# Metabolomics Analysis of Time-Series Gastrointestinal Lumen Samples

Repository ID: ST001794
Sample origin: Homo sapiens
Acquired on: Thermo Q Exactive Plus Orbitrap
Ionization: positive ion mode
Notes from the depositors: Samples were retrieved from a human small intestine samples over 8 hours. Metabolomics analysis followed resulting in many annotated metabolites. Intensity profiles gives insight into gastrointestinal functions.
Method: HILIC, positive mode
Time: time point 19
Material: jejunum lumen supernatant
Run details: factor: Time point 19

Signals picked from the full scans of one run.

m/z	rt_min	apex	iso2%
207.0592	1.40	1.7e5	-
170.1542	1.40	1.5e5	-
382.2443	1.40	1.5e5	-
179.1282	1.40	1.3e5	-
243.1596	1.40	1.3e5	-
366.2082	1.40	1.7e5	-
389.2842	1.40	1.4e5	-
88.1122	1.41	8.7e5	-
242.0125	1.41	7.6e5	-
180.1750	1.41	6.4e5	-
208.1702	1.41	5.7e5	-
61.0465	1.41	4.4e5	-
275.2336	1.41	3.6e5	-
61.0475	1.41	2.6e5	-
245.1755	1.41	2.3e5	-
181.1592	1.41	2.2e5	-
227.1643	1.41	2.1e5	-
209.1544	1.41	2.0e5	-
72.3106	1.41	1.6e5	-
363.2209	1.41	1.5e5	-
227.1781	1.41	1.4e5	-
191.1435	1.41	1.3e5	-
102.1279	1.42	1.4e6	-
134.0637	1.42	9.6e5	-
287.0705	1.42	2.7e5	-
214.0367	1.42	2.6e5	-
163.1484	1.42	2.5e5	-
263.9942	1.42	1.6e5	-
173.1329	1.42	1.4e5	-
546.3751	1.42	1.4e5	-
214.1455	1.42	5.2e5	-
198.0590	1.42	1.8e5	-
142.0041	1.43	1.7e5	-
74.0602	1.44	1.4e5	-
659.4824	1.44	1.9e5	-
252.1577	1.47	9.0e5	-
184.1701	1.47	2.6e5	-
72.0809	1.47	1.9e5	-
166.1594	1.47	1.4e5	-
174.1493	1.47	2.0e5	-
156.1024	1.47	1.7e5	-
257.2226	1.48	1.8e5	-
152.0708	1.49	1.8e6	-
214.0324	1.49	6.0e5	-
299.0678	1.49	5.3e5	-
214.1137	1.49	1.6e5	-
158.1179	1.49	1.4e5	-
322.1438	1.50	1.7e6	-
277.0860	1.50	1.7e6	-
254.0099	1.50	1.3e6	-
110.0602	1.50	4.0e5	-
169.0975	1.50	1.5e5	-
347.1609	1.50	4.7e5	-
170.1543	1.50	3.7e5	-
238.1422	1.50	2.3e5	-
275.9917	1.50	2.1e5	-
217.1076	1.50	1.3e5	-
453.3696	1.51	1.4e6	-
238.1657	1.51	3.5e5	-
289.1190	1.51	3.5e5	-
132.1022	1.51	1.4e5	-
202.1442	1.52	1.9e6	-
247.2022	1.52	1.7e6	-
214.1487	1.52	6.2e5	-
398.2908	1.52	4.7e5	-
439.3537	1.52	3.2e5	-
156.1387	1.52	2.9e5	-
195.1137	1.52	2.4e5	-
105.0450	1.52	1.8e5	-
165.1133	1.52	1.4e5	-
229.1552	1.53	7.3e5	-
333.1453	1.53	4.2e5	-
230.1756	1.53	3.8e5	-
425.3381	1.53	3.4e5	-
258.1707	1.53	2.2e5	-
301.1191	1.53	1.9e5	-
122.0988	1.53	1.7e5	-
194.1179	1.53	1.5e5	-
378.2031	1.53	1.5e5	-
384.2751	1.53	1.3e5	-
142.1230	1.53	1.8e6	-
144.1022	1.53	1.6e6	-
88.1122	1.53	9.6e5	-
124.1123	1.53	8.8e5	-
115.0327	1.53	6.4e5	-
153.0914	1.53	5.3e5	-
107.0857	1.53	5.2e5	-
125.0964	1.53	4.6e5	-
126.0916	1.53	3.4e5	-
96.0445	1.53	2.4e5	-
135.0807	1.53	1.9e5	-
152.1073	1.54	4.5e5	-
103.9557	1.54	1.6e5	-
102.1279	1.55	1.6e6	-
116.1436	1.55	2.6e5	-
195.0881	1.55	1.5e5	-
212.1497	1.55	1.4e5	-
144.9825	1.56	1.4e6	-
60.0447	1.56	1.2e6	-
245.0885	1.56	6.0e5	-
